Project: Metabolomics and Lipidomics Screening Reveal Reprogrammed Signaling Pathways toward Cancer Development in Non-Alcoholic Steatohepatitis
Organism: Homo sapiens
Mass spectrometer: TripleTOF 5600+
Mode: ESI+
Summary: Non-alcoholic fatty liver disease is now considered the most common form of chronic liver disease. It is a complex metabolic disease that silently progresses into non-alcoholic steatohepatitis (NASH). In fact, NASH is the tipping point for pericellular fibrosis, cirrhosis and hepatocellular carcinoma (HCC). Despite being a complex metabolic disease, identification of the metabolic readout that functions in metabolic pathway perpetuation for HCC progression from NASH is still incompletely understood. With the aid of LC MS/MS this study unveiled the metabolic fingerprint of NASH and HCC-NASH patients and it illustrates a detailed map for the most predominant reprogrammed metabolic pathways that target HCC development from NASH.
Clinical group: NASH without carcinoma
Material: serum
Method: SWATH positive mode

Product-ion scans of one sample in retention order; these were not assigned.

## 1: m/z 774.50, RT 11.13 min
750.455 <21>  752.293 <14>  754.278 <17>  756.439 <24>  758.218 <20>  758.419 <12>  759.222 <19>  759.402 <100>  760.218 <19>  760.413 <26>  761.412 <19>  764.389 <14>  765.448 <12>  767.859 <12>  768.470 <13>  769.301 <15>  769.438 <17>  769.501 <27>  769.660 <13>  771.408 <13>  771.897 <16>  772.350 <24>

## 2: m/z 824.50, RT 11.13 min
207.113 <100>  763.421 <46>  800.407 <47>  801.255 <47>  801.383 <86>  803.410 <59>  807.356 <87>  807.519 <51>  809.913 <54>  813.318 <48>  814.430 <93>  819.409 <66>  820.327 <66>  821.361 <66>  821.423 <45>  822.961 <48>

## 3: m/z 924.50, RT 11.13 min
900.395 <36>  900.579 <40>  901.766 <32>  902.369 <100>  902.715 <40>  904.407 <30>  904.956 <33>  905.428 <48>  905.558 <30>  906.312 <33>  906.467 <53>  907.498 <28>  907.838 <40>  910.428 <40>  912.075 <30>  912.551 <27>  916.359 <37>  918.221 <45>  918.955 <53>  921.408 <43>  921.515 <27>  922.704 <32>

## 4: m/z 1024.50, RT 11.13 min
953.878 <42>  987.434 <43>  994.792 <50>  1000.031 <43>  1000.810 <77>  1005.029 <43>  1006.126 <43>  1007.446 <60>  1008.458 <58>  1011.652 <63>  1012.845 <48>  1015.636 <39>  1015.827 <49>  1016.149 <100>  1016.241 <44>  1016.642 <100>  1016.887 <53>  1019.452 <39>  1020.511 <49>  1021.037 <73>  1021.642 <39>  1022.177 <54>

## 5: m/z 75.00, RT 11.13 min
53.002 <12>  53.037 <7>  54.008 <2>  56.049 <7>  59.048 <100>  60.047 <13>  60.079 <2>  61.035 <13>  69.044 <6>

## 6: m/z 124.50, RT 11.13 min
55.054 <14>  58.065 <52>  59.049 <52>  61.037 <13>  65.039 <32>  70.066 <24>  72.081 <21>  73.066 <12>  77.038 <17>  78.034 <14>  80.047 <10>  84.960 <25>  91.055 <21>  93.064 <11>  100.077 <12>  103.053 <18>  106.057 <17>  109.011 <19>  118.088 <100>  120.079 <10>  121.029 <15>  122.091 <15>

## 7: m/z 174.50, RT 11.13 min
79.053 <35>  84.958 <63>  88.020 <42>  91.053 <46>  105.069 <36>  110.061 <48>  120.076 <50>  121.065 <48>  131.048 <35>  131.094 <44>  132.081 <44>  133.065 <37>  149.024 <100>  151.107 <39>  153.076 <43>  156.077 <60>  159.082 <37>  161.090 <37>  162.107 <58>  163.038 <43>  165.066 <54>  170.103 <46>

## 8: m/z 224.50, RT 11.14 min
69.070 <18>  91.052 <25>  107.088 <18>  123.121 <20>  125.016 <21>  129.074 <32>  133.103 <25>  141.003 <22>  143.084 <19>  147.076 <19>  149.024 <93>  149.095 <20>  159.069 <26>  165.051 <28>  195.145 <23>  203.060 <37>  205.161 <100>  209.119 <21>  217.091 <27>  217.158 <19>  219.183 <34>  220.182 <34>

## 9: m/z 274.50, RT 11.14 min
57.069 <4>  85.027 <15>  121.029 <3>  149.023 <100>  150.027 <14>  151.033 <2>  201.042 <3>  205.088 <7>  229.141 <5>  239.154 <3>  256.266 <2>  270.281 <3>  271.164 <2>

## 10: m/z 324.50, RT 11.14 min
85.029 <22>  133.090 <15>  157.074 <11>  199.172 <18>  213.100 <15>  215.118 <61>  216.120 <13>  256.126 <11>  269.132 <21>  283.108 <22>  284.150 <11>  287.141 <13>  291.136 <12>  300.220 <12>  301.121 <18>  305.096 <12>  310.204 <100>  311.207 <27>  312.215 <26>  313.169 <16>  315.137 <50>  317.144 <27>

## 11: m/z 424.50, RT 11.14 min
133.082 <35>  177.112 <33>  207.031 <36>  221.086 <68>  222.064 <40>  249.167 <34>  295.102 <65>  299.071 <52>  327.222 <35>  363.215 <60>  385.201 <100>  401.168 <50>  406.296 <30>  407.209 <39>  407.316 <33>  409.185 <85>  410.118 <35>  415.162 <84>  415.262 <35>  416.170 <31>  416.247 <35>  420.261 <75>

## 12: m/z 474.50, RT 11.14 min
133.085 <22>  147.067 <26>  149.050 <18>  207.033 <23>  221.088 <32>  295.101 <20>  341.018 <59>  342.013 <17>  345.146 <100>  346.150 <24>  369.123 <47>  370.122 <19>  412.287 <20>  429.096 <54>  430.094 <26>  431.086 <22>  445.124 <68>  446.129 <36>  447.119 <31>  467.196 <19>  470.230 <43>  472.314 <73>

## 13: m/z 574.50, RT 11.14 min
89.060 <8>  133.085 <13>  177.112 <8>  343.164 <10>  375.181 <6>  389.217 <4>  391.150 <6>  543.345 <12>  544.334 <4>  551.219 <7>  552.213 <3>  559.484 <4>  560.366 <100>  561.368 <43>  562.368 <11>  563.361 <3>  565.325 <32>  566.334 <10>  567.185 <13>  567.326 <3>  568.190 <5>  569.314 <3>

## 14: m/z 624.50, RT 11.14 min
221.080 <18>  355.072 <46>  356.074 <16>  357.071 <15>  414.300 <19>  415.303 <12>  430.278 <10>  432.302 <10>  464.207 <13>  605.396 <10>  610.182 <100>  611.186 <41>  611.305 <9>  612.182 <44>  613.186 <10>  613.317 <10>  616.437 <11>  617.458 <9>  619.224 <10>  619.480 <17>  620.338 <10>  621.207 <12>

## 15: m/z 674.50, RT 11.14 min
341.028 <34>  355.069 <34>  429.089 <57>  430.079 <34>  445.148 <30>  462.272 <35>  647.409 <30>  649.260 <84>  650.259 <55>  651.387 <27>  652.396 <34>  655.294 <40>  655.389 <31>  657.349 <36>  661.285 <35>  663.396 <31>  664.316 <90>  667.350 <39>  669.259 <33>  669.324 <37>  671.353 <100>  672.337 <34>

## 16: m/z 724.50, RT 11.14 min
207.116 <20>  657.836 <19>  687.214 <32>  691.284 <29>  699.278 <21>  701.347 <25>  703.252 <17>  704.364 <62>  705.340 <43>  706.241 <48>  706.384 <62>  707.233 <16>  707.392 <32>  708.367 <33>  709.444 <20>  711.276 <22>  715.302 <19>  715.375 <100>  716.398 <25>  717.388 <31>  719.234 <59>  720.362 <16>

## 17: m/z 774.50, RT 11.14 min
207.115 <11>  675.340 <10>  752.308 <16>  752.482 <13>  755.434 <11>  756.225 <13>  757.348 <19>  758.213 <17>  759.241 <12>  759.412 <100>  760.416 <26>  761.418 <15>  762.415 <12>  768.384 <12>  769.108 <10>  769.235 <11>  769.381 <16>  769.433 <18>  769.570 <15>  771.280 <10>  771.393 <10>  771.894 <12>

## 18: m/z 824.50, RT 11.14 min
120.083 <39>  207.114 <92>  235.110 <51>  382.169 <39>  803.422 <54>  805.445 <79>  806.459 <41>  817.413 <100>  818.334 <46>  819.396 <57>  821.018 <41>  821.394 <70>  821.528 <41>

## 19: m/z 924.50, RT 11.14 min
899.560 <56>  902.364 <54>  903.465 <100>  905.071 <86>  905.490 <88>  906.286 <56>  907.207 <51>  908.221 <49>  909.910 <54>  911.973 <49>  912.189 <58>  913.508 <54>  915.276 <54>  915.575 <61>  916.921 <54>  917.869 <57>  918.294 <69>  918.837 <69>  919.007 <52>  920.224 <86>  920.561 <64>  921.448 <54>

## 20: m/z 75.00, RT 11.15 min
51.023 <4>  53.002 <12>  53.038 <6>  59.050 <100>  60.045 <7>  60.080 <10>  61.031 <11>  61.045 <4>  65.035 <6>  69.046 <9>  70.059 <7>

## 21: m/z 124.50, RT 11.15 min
55.055 <22>  56.048 <19>  58.064 <72>  59.050 <81>  65.038 <63>  67.040 <15>  70.064 <23>  72.082 <25>  73.065 <35>  77.037 <23>  80.023 <33>  82.991 <18>  85.067 <18>  91.051 <17>  108.080 <23>  109.082 <26>  114.092 <32>  116.073 <29>  118.085 <100>  119.083 <16>  120.058 <17>  122.096 <20>

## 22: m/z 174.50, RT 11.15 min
84.960 <50>  89.056 <44>  91.050 <45>  93.063 <47>  103.037 <48>  105.068 <40>  112.895 <39>  117.059 <59>  119.076 <47>  120.079 <51>  130.062 <65>  132.069 <54>  135.042 <61>  141.958 <46>  149.021 <100>  151.114 <53>  152.063 <51>  158.147 <39>  161.089 <79>  162.110 <92>  163.039 <72>  170.093 <66>

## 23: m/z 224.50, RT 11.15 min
77.038 <18>  91.055 <20>  145.103 <23>  149.024 <98>  153.125 <19>  159.065 <39>  161.100 <25>  165.058 <27>  188.071 <18>  195.137 <18>  197.102 <24>  203.067 <37>  205.159 <100>  209.120 <51>  209.145 <19>  211.092 <18>  212.168 <27>  214.087 <49>  217.105 <57>  219.070 <24>  219.178 <21>  220.183 <39>

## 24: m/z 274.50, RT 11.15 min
57.070 <3>  85.029 <12>  121.029 <5>  144.103 <3>  145.102 <3>  149.025 <100>  150.028 <11>  161.098 <3>  201.049 <3>  202.054 <2>  205.087 <8>  229.144 <7>  255.178 <2>  270.097 <2>  270.286 <3>

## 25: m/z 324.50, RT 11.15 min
85.029 <26>  112.895 <14>  149.092 <9>  180.099 <10>  215.117 <49>  216.120 <11>  226.102 <10>  251.133 <16>  269.135 <10>  271.102 <9>  287.138 <19>  299.141 <11>  301.128 <13>  306.237 <9>  309.162 <9>  310.200 <100>  311.205 <24>  312.219 <23>  313.153 <11>  315.135 <35>  316.133 <22>  321.201 <9>

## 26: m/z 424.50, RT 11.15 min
112.898 <39>  133.088 <48>  185.117 <52>  207.029 <73>  208.029 <60>  221.083 <51>  281.050 <42>  295.098 <48>  341.021 <52>  355.144 <54>  363.218 <46>  385.201 <84>  386.208 <100>  401.296 <41>  403.162 <75>  409.186 <54>  410.228 <46>  411.247 <50>  412.281 <40>  413.288 <44>  415.149 <89>  419.197 <83>

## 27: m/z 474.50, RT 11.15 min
147.065 <26>  207.030 <25>  221.081 <42>  281.042 <20>  295.105 <23>  341.018 <92>  342.017 <46>  345.141 <83>  369.118 <27>  371.112 <18>  429.092 <55>  430.093 <36>  431.084 <22>  432.091 <26>  445.121 <100>  446.114 <42>  447.123 <28>  459.178 <19>  466.310 <20>  470.230 <42>  470.295 <21>  472.308 <52>

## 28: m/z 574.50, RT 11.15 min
87.043 <4>  89.058 <8>  133.085 <12>  177.113 <6>  343.165 <9>  375.178 <6>  391.149 <6>  485.301 <4>  543.333 <9>  551.212 <6>  559.480 <5>  560.366 <100>  561.367 <37>  562.370 <10>  563.378 <4>  565.323 <41>  566.318 <15>  567.186 <15>  567.319 <3>  568.186 <4>  569.292 <3>  571.261 <4>

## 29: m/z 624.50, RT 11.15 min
221.083 <19>  281.051 <18>  355.069 <85>  356.068 <24>  357.068 <16>  414.297 <27>  433.320 <15>  601.271 <14>  605.247 <24>  605.386 <17>  608.311 <26>  610.180 <100>  611.186 <67>  611.314 <17>  612.185 <40>  613.182 <26>  613.401 <17>  615.297 <20>  615.447 <31>  617.457 <16>  619.483 <22>  621.223 <32>

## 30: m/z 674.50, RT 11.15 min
341.015 <62>  429.085 <76>  431.091 <49>  462.278 <53>  464.275 <70>  481.292 <44>  649.250 <77>  651.253 <43>  651.336 <71>  651.894 <57>  653.289 <51>  657.302 <83>  658.340 <45>  659.371 <100>  663.265 <46>  664.309 <68>  665.316 <57>  667.206 <51>  669.326 <63>  671.290 <43>  671.362 <63>  672.231 <74>

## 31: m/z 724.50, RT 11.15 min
654.269 <26>  687.217 <26>  688.200 <42>  699.284 <44>  702.348 <27>  703.327 <27>  704.373 <61>  705.317 <24>  705.371 <37>  706.241 <49>  706.375 <95>  707.251 <32>  707.395 <56>  708.378 <37>  709.288 <37>  710.247 <29>  711.276 <33>  715.388 <100>  716.293 <27>  716.407 <34>  719.224 <57>  721.184 <26>

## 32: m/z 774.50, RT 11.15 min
184.074 <30>  207.112 <56>  235.106 <36>  668.091 <34>  736.108 <47>  751.336 <57>  754.460 <40>  758.219 <100>  759.220 <62>  759.372 <48>  759.418 <80>  760.421 <56>  761.400 <76>  766.094 <36>  766.253 <34>  767.432 <42>  769.296 <32>  769.817 <36>  770.219 <36>  771.919 <30>  772.106 <36>  772.297 <66>

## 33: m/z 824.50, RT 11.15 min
207.113 <94>  315.144 <37>  672.790 <41>  773.409 <39>  802.426 <37>  805.237 <59>  805.383 <40>  806.431 <38>  809.335 <100>  809.506 <40>  811.327 <40>  812.547 <38>  814.400 <40>  815.319 <40>  815.383 <38>  816.408 <38>  817.419 <45>  818.371 <40>  819.456 <60>  820.480 <40>  821.272 <40>  821.415 <53>

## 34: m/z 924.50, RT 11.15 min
901.770 <82>  902.371 <93>  902.588 <56>  902.752 <72>  902.901 <56>  903.454 <90>  903.991 <56>  904.158 <56>  904.736 <62>  905.492 <60>  905.548 <62>  906.055 <63>  906.260 <59>  906.512 <100>  909.456 <82>  910.897 <56>  913.911 <56>  918.740 <66>  919.526 <63>  920.586 <69>  921.383 <98>  922.160 <63>

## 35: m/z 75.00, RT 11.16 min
50.016 <4>  51.021 <6>  53.001 <13>  56.047 <4>  57.057 <8>  58.064 <3>  59.049 <100>  60.052 <8>  60.080 <6>  61.026 <3>  61.039 <16>  69.045 <18>  70.067 <6>  72.079 <6>  73.066 <3>

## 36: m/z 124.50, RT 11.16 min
51.021 <8>  56.053 <8>  58.066 <38>  59.049 <61>  59.073 <17>  61.028 <9>  61.062 <9>  65.040 <30>  70.065 <17>  72.081 <16>  73.065 <10>  77.039 <9>  84.044 <14>  84.082 <13>  86.095 <10>  91.055 <18>  100.081 <9>  109.014 <11>  118.086 <100>  119.088 <13>  121.029 <17>  122.095 <8>

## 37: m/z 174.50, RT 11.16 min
55.053 <29>  77.038 <30>  81.069 <29>  84.960 <30>  91.054 <43>  97.969 <33>  105.069 <36>  107.083 <31>  121.027 <39>  121.065 <31>  128.061 <29>  130.065 <76>  135.044 <47>  149.023 <100>  152.068 <34>  155.097 <29>  159.088 <54>  162.111 <79>  163.040 <30>  163.122 <53>  165.131 <50>  170.094 <68>

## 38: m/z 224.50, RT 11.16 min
69.069 <23>  91.052 <15>  117.069 <14>  119.087 <21>  133.102 <17>  141.000 <22>  149.024 <100>  149.134 <15>  158.028 <19>  159.066 <26>  161.097 <34>  166.160 <26>  179.096 <17>  194.157 <21>  200.139 <26>  203.061 <24>  205.159 <92>  208.168 <15>  211.123 <18>  212.164 <55>  217.108 <29>  220.183 <18>

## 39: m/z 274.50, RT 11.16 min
57.070 <4>  85.029 <19>  111.046 <2>  121.032 <4>  144.106 <2>  147.114 <3>  149.024 <100>  150.027 <11>  205.086 <6>  229.141 <5>  263.236 <3>

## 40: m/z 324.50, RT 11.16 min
85.027 <28>  111.114 <15>  112.893 <26>  133.096 <20>  194.110 <13>  215.118 <47>  241.100 <15>  255.105 <12>  269.129 <18>  274.142 <16>  279.232 <15>  285.155 <16>  291.204 <14>  300.138 <13>  301.140 <20>  306.100 <12>  308.225 <12>  310.199 <100>  311.206 <23>  312.216 <22>  313.236 <13>  315.136 <46>

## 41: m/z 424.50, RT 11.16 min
112.896 <49>  114.892 <44>  177.111 <47>  203.142 <39>  207.033 <57>  221.084 <57>  223.083 <45>  239.105 <38>  295.098 <61>  297.089 <37>  369.118 <39>  385.203 <67>  386.189 <48>  387.220 <37>  402.189 <54>  407.233 <55>  411.133 <77>  413.272 <42>  414.308 <55>  415.158 <64>  415.256 <100>  418.135 <39>

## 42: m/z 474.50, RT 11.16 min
147.067 <24>  207.033 <24>  221.085 <36>  295.102 <41>  314.173 <36>  341.020 <100>  342.018 <38>  343.021 <33>  345.145 <90>  346.156 <23>  369.121 <42>  429.090 <87>  431.084 <31>  445.116 <82>  446.121 <39>  447.124 <31>  453.210 <33>  459.175 <37>  462.153 <28>  470.229 <41>  471.229 <24>  472.320 <57>

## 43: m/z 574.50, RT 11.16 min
89.061 <7>  133.087 <12>  175.097 <3>  177.114 <7>  343.165 <6>  375.179 <4>  389.218 <3>  391.155 <4>  467.245 <3>  485.295 <3>  543.337 <14>  544.345 <3>  551.231 <4>  559.483 <5>  560.367 <100>  561.372 <36>  562.374 <10>  565.324 <41>  566.321 <13>  567.186 <15>  567.343 <4>  568.200 <5>

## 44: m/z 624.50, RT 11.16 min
221.084 <27>  281.053 <19>  355.068 <88>  356.074 <27>  357.060 <19>  414.304 <27>  415.303 <18>  450.322 <16>  464.218 <18>  605.247 <32>  607.319 <18>  608.381 <19>  609.306 <26>  610.189 <100>  611.192 <72>  612.180 <53>  613.192 <22>  615.446 <22>  617.435 <24>  618.476 <25>  619.494 <28>  620.501 <16>

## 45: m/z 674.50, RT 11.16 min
221.081 <31>  341.020 <61>  355.069 <32>  429.093 <93>  462.274 <51>  464.285 <50>  649.259 <84>  650.245 <57>  651.233 <44>  655.347 <32>  657.327 <52>  659.325 <36>  663.417 <34>  664.309 <100>  665.295 <40>  665.337 <31>  666.335 <31>  667.355 <48>  668.338 <38>  669.343 <33>  671.283 <41>  671.362 <73>

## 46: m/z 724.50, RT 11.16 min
687.216 <30>  701.365 <59>  702.368 <25>  703.347 <26>  704.365 <100>  705.390 <43>  706.237 <63>  706.375 <77>  707.252 <27>  707.378 <46>  708.214 <30>  708.396 <55>  709.273 <40>  712.324 <33>  713.346 <26>  713.413 <32>  714.336 <33>  715.379 <57>  716.392 <49>  717.403 <36>  719.222 <96>  720.240 <31>

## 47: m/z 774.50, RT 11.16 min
207.109 <23>  746.657 <19>  758.228 <33>  759.229 <38>  759.414 <100>  760.236 <30>  760.419 <64>  761.428 <35>  761.782 <19>  763.384 <20>  764.326 <19>  765.457 <30>  766.440 <23>  768.482 <32>  769.160 <18>  769.373 <43>  769.503 <32>  769.650 <18>  772.106 <20>  772.161 <25>  772.303 <30>  772.383 <39>

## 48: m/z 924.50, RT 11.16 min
790.216 <53>  901.763 <100>  902.169 <82>  902.381 <76>  902.565 <79>  902.750 <82>  903.927 <75>  904.512 <56>  905.464 <66>  905.704 <63>  906.456 <60>  907.422 <79>  910.394 <94>  912.418 <60>  912.553 <63>  914.477 <69>  915.402 <57>  917.937 <51>  918.769 <54>  921.384 <51>  921.494 <83>  922.824 <89>

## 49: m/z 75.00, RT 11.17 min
53.001 <4>  53.039 <3>  56.046 <2>  59.048 <100>  60.048 <11>  60.080 <4>  60.994 <3>  61.026 <9>  61.039 <2>  65.039 <3>  70.061 <3>

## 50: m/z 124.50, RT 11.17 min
58.065 <37>  59.049 <100>  59.073 <18>  65.037 <25>  69.071 <12>  70.065 <34>  72.080 <15>  73.068 <11>  77.039 <14>  84.044 <11>  85.063 <10>  91.052 <13>  92.053 <15>  93.061 <12>  108.085 <16>  112.902 <9>  114.091 <17>  118.086 <78>  119.086 <23>  121.028 <33>  121.089 <12>  122.094 <20>

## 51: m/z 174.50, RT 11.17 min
55.054 <38>  73.065 <33>  77.039 <39>  81.070 <43>  93.061 <47>  103.045 <39>  120.081 <50>  121.064 <35>  123.120 <34>  130.065 <100>  135.044 <41>  139.113 <39>  141.959 <33>  149.026 <92>  150.097 <40>  151.111 <48>  152.064 <56>  156.084 <33>  162.110 <89>  163.040 <44>  165.129 <31>  170.098 <38>

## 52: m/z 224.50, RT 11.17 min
69.071 <22>  119.085 <24>  121.101 <22>  133.103 <23>  141.003 <20>  149.025 <100>  159.067 <29>  166.163 <21>  177.058 <23>  189.130 <23>  194.155 <37>  195.138 <20>  203.064 <42>  204.068 <24>  205.161 <81>  206.164 <27>  211.134 <25>  212.168 <79>  213.167 <25>  217.103 <27>  219.179 <27>  220.183 <42>

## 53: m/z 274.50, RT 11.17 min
57.069 <3>  85.027 <16>  121.029 <2>  121.100 <3>  127.107 <3>  149.023 <100>  150.025 <14>  201.045 <3>  205.087 <8>  206.086 <2>  229.140 <5>  230.148 <2>  256.270 <3>  263.108 <3>  270.278 <3>

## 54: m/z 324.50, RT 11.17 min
85.027 <26>  112.894 <15>  145.096 <13>  215.119 <34>  221.133 <12>  241.101 <17>  256.111 <21>  261.109 <15>  283.105 <25>  289.178 <14>  297.136 <14>  301.128 <19>  310.198 <100>  311.117 <14>  311.204 <22>  312.215 <26>  313.146 <14>  313.223 <12>  314.085 <12>  315.134 <65>  316.130 <28>  317.137 <14>

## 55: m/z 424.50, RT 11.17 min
112.895 <47>  133.084 <51>  149.023 <62>  185.111 <53>  207.036 <64>  221.084 <79>  231.143 <50>  295.101 <100>  298.176 <43>  374.155 <44>  385.203 <50>  401.177 <45>  401.305 <40>  409.196 <51>  409.361 <53>  410.117 <59>  411.170 <56>  412.289 <56>  413.180 <64>  415.253 <72>  416.200 <39>  417.242 <41>

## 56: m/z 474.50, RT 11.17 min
133.085 <24>  147.064 <30>  221.084 <43>  229.087 <26>  281.046 <21>  295.105 <40>  314.177 <47>  341.018 <87>  343.019 <26>  345.143 <78>  355.091 <22>  359.206 <27>  369.119 <26>  429.085 <67>  430.091 <32>  445.121 <100>  446.115 <32>  459.161 <23>  460.282 <29>  462.161 <30>  470.224 <51>  472.313 <52>

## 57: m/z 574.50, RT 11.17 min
87.043 <3>  89.058 <8>  133.085 <13>  177.111 <6>  343.166 <7>  375.175 <4>  389.215 <4>  391.154 <5>  543.334 <14>  544.340 <3>  551.221 <4>  557.459 <3>  559.474 <3>  560.363 <100>  561.368 <40>  562.371 <9>  563.382 <6>  565.320 <42>  566.320 <15>  567.182 <15>  568.186 <3>  571.278 <3>

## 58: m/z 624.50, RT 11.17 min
221.083 <19>  355.067 <68>  356.074 <22>  357.064 <14>  414.307 <40>  415.305 <24>  432.319 <13>  587.287 <25>  604.395 <14>  605.398 <14>  608.298 <14>  610.180 <100>  611.191 <54>  611.318 <15>  612.172 <17>  612.215 <13>  613.193 <20>  615.448 <24>  617.466 <25>  619.488 <35>  620.503 <13>  621.216 <25>

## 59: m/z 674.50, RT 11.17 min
341.020 <33>  429.089 <42>  430.096 <36>  464.284 <39>  649.250 <72>  650.264 <67>  650.439 <41>  651.254 <42>  653.317 <43>  654.296 <75>  655.272 <34>  655.391 <46>  657.230 <48>  657.336 <63>  659.340 <45>  661.302 <33>  664.314 <100>  665.306 <70>  669.254 <36>  670.311 <41>  671.364 <48>  672.353 <61>

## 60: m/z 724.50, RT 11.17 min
574.286 <43>  687.214 <49>  699.797 <28>  702.372 <37>  703.264 <30>  703.336 <45>  704.365 <76>  705.105 <57>  706.238 <43>  706.373 <100>  707.263 <30>  707.382 <73>  708.373 <34>  709.247 <49>  710.210 <28>  711.270 <31>  715.368 <76>  716.395 <67>  717.386 <44>  719.247 <66>  720.226 <30>  721.461 <28>

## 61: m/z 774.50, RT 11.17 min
207.113 <19>  736.368 <13>  752.300 <18>  752.429 <16>  757.331 <12>  758.235 <30>  759.405 <100>  760.216 <18>  760.408 <30>  761.219 <21>  761.385 <27>  762.416 <15>  763.373 <18>  766.241 <19>  766.466 <20>  768.864 <21>  769.312 <13>  769.370 <25>  769.527 <19>  770.653 <14>  771.620 <14>  771.829 <22>

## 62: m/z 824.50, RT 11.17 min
207.110 <42>  801.354 <27>  803.444 <100>  804.449 <48>  806.420 <36>  807.389 <54>  808.831 <44>  809.352 <47>  809.503 <29>  809.696 <27>  811.421 <32>  812.522 <50>  813.506 <32>  815.248 <27>  815.388 <54>  817.449 <35>  817.989 <36>  818.396 <63>  819.463 <55>  820.755 <37>  821.856 <46>

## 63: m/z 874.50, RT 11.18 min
207.113 <92>  235.110 <60>  854.130 <93>  854.435 <71>  855.412 <76>  856.531 <61>  857.345 <75>  857.966 <100>  860.522 <94>  860.912 <75>  861.462 <72>  865.392 <79>  866.045 <72>  866.868 <72>  869.315 <65>  870.573 <72>  871.101 <72>  872.855 <73>
